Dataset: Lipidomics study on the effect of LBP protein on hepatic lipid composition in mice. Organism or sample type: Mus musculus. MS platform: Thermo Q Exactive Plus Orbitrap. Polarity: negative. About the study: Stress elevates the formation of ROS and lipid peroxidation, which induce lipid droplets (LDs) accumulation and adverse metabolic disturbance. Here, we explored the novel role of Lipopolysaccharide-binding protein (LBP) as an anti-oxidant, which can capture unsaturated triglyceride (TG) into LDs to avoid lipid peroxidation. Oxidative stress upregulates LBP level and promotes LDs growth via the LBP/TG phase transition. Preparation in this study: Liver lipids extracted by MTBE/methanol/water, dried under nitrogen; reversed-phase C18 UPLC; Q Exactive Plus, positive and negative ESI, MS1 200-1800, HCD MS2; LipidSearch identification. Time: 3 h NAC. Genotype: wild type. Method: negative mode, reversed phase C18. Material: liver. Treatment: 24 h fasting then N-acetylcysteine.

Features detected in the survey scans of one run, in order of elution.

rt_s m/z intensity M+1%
352 353.200 1.4e5 -
352 362.941 1.3e5 -
352 588.898 1.3e5 -
352 508.876 1.2e5 -
352 382.182 1.2e5 -
352 616.462 1.1e5 -
352 862.484 1.1e5 -
352 822.527 1.0e5 -
352 236.096 1.0e5 -
352 530.867 1.0e5 -
352 402.885 9.7e4 -
352 226.966 9.5e4 -
352 468.896 8.8e4 -
352 289.068 8.7e4 -
352 514.284 8.4e4 -
352 338.197 7.9e4 -
352 400.170 7.9e4 -
352 431.193 7.4e4 -
352 445.149 7.3e4 -
352 478.294 7.2e4 -
352 307.036 7.1e4 -
352 426.192 6.9e4 -
352 279.163 6.6e4 -
352 327.217 6.2e4 -
352 371.901 6.1e4 -
352 633.438 6.1e4 -
354 378.918 4.7e5 -
354 796.512 4.0e5 46
354 452.923 3.1e5 -
354 206.972 2.9e5 -
354 514.893 2.9e5 -
354 310.931 2.7e5 -
354 520.910 2.4e5 -
354 249.978 1.9e5 -
354 657.415 1.8e5 26
354 649.431 1.4e5 -
354 304.914 1.3e5 -
354 285.207 1.2e5 -
354 233.930 1.1e5 -
354 536.884 9.0e4 -
354 473.283 9.0e4 -
354 328.904 8.9e4 -
354 329.270 8.3e4 -
354 372.902 7.8e4 -
354 650.869 7.7e4 -
354 294.953 7.2e4 -
354 398.886 7.1e4 -
354 420.156 7.1e4 -
354 532.866 6.9e4 -
354 462.879 6.7e4 -
354 288.936 6.2e4 -
355 396.891 1.9e5 -
355 394.891 1.6e5 -
355 382.199 1.3e5 -
355 451.177 9.6e4 -
355 681.422 8.6e4 -
355 615.405 8.4e4 -
355 464.879 7.8e4 -
355 241.181 6.6e4 -
356 692.470 6.0e5 42
356 676.474 2.0e5 -
356 572.436 1.8e5 31
356 677.476 1.5e5 -
356 772.513 1.4e5 43
356 935.507 1.3e5 -
356 496.213 1.3e5 -
356 1029.595 9.7e4 71
356 609.401 7.2e4 -
356 548.377 7.1e4 -
356 240.402 6.9e4 -
356 487.160 6.6e4 -
356 255.160 6.4e4 -
356 461.343 6.0e4 -
358 309.280 1.6e5 -
358 407.211 1.6e5 -
358 201.113 1.1e5 -
358 425.200 1.0e5 -
358 997.528 8.0e4 -
358 718.485 7.7e4 -
358 201.076 7.5e4 -
359 204.376 3.5e5 14
359 1021.465 2.6e5 68
359 454.203 1.8e5 46
359 770.499 1.8e5 -
359 204.627 1.8e5 -
359 1075.584 1.7e5 95
359 1000.618 1.6e5 55
359 1089.451 1.4e5 74
359 204.382 1.4e5 -
359 301.219 1.4e5 -
359 816.540 1.2e5 -
359 947.461 1.0e5 60
359 204.633 7.4e4 -
359 1084.440 6.5e4 -
360 885.491 1.1e6 56
360 953.480 4.6e5 64
360 1636.011 1.5e5 97
360 1015.449 1.1e5 -
360 677.435 8.7e4 -
360 917.427 8.5e4 -
360 902.478 7.9e4 -
360 916.421 6.3e4 -
360 574.485 6.3e4 -
362 590.447 2.7e5 33
362 875.461 1.1e5 -
362 779.404 9.7e4 -
363 858.551 1.6e5 -
363 522.323 8.8e4 -
363 763.410 5.9e4 64
365 619.310 3.5e5 50
365 459.327 2.2e5 34
365 573.320 1.2e5 -
366 672.450 9.9e4 36
366 607.464 8.1e4 -
366 498.416 7.3e4 -
366 642.423 6.0e4 -
367 790.567 1.1e5 62
367 668.439 1.0e5 39
367 1124.376 9.9e4 -
369 867.559 3.6e5 38
369 651.448 2.5e5 -
369 917.542 1.3e5 -
369 765.426 1.2e5 50
369 900.526 7.5e4 -
370 832.538 2.8e5 53
370 607.422 1.1e5 43
370 667.444 8.5e4 -
370 719.435 6.4e4 -
372 1122.378 8.1e4 37
373 804.519 1.6e5 56
373 435.221 6.8e4 36
374 610.446 1.5e5 32
374 636.461 6.9e4 47
376 861.491 5.1e5 46
376 929.478 1.8e5 51
376 882.551 1.8e5 52
376 743.487 1.3e5 52
376 997.467 1.1e5 63
376 638.442 9.0e4 32
379 843.518 9.3e5 60
379 935.506 1.6e5 56
379 662.464 1.1e5 43
379 731.397 7.4e4 -
380 866.555 7.4e5 -
380 723.499 1.8e5 46
380 398.310 1.4e5 30
380 813.410 9.9e4 64
380 1126.374 7.7e4 -
380 609.522 6.9e4 -
380 626.512 6.8e4 -
380 836.567 6.7e4 -
381 819.518 9.2e5 54
381 842.555 5.1e5 45
381 699.433 2.5e5 42
381 520.377 2.0e5 31
381 802.561 1.2e5 61
381 538.411 8.3e4 -
381 767.422 6.4e4 34
381 652.389 6.2e4 49
381 716.425 5.8e4 -
383 616.462 4.3e5 40
383 858.552 1.4e5 52
383 576.457 1.2e5 -
384 459.327 5.7e5 32
384 767.487 2.0e5 51
384 506.336 6.9e4 -
385 746.498 4.9e5 44
387 778.503 9.8e5 49
387 837.491 3.6e5 48
387 905.477 1.3e5 51
387 973.463 7.5e4 62
387 846.490 7.0e4 -
388 841.503 1.5e5 73
388 917.541 1.3e5 60
388 892.572 7.7e4 45
390 731.398 1.2e6 46
390 607.393 8.1e5 37
390 685.408 7.8e5 32
390 905.520 6.3e5 55
390 634.411 5.1e5 43
390 846.530 3.3e5 50
390 571.416 3.2e5 33
390 896.545 1.5e5 52
390 819.560 1.3e5 57
390 729.405 6.8e4 -
390 548.409 5.9e4 40
391 643.437 6.2e5 44
391 757.414 5.7e5 51
391 633.408 4.5e5 -
391 711.424 4.0e5 38
391 901.546 3.2e5 56
391 522.393 2.3e5 35
391 660.427 2.1e5 40
391 597.432 1.5e5 41
391 277.123 1.4e5 -
391 682.448 7.1e4 -
392 575.455 6.3e5 -
392 840.540 2.2e5 43
394 843.519 1.1e6 57
394 823.533 1.6e5 -
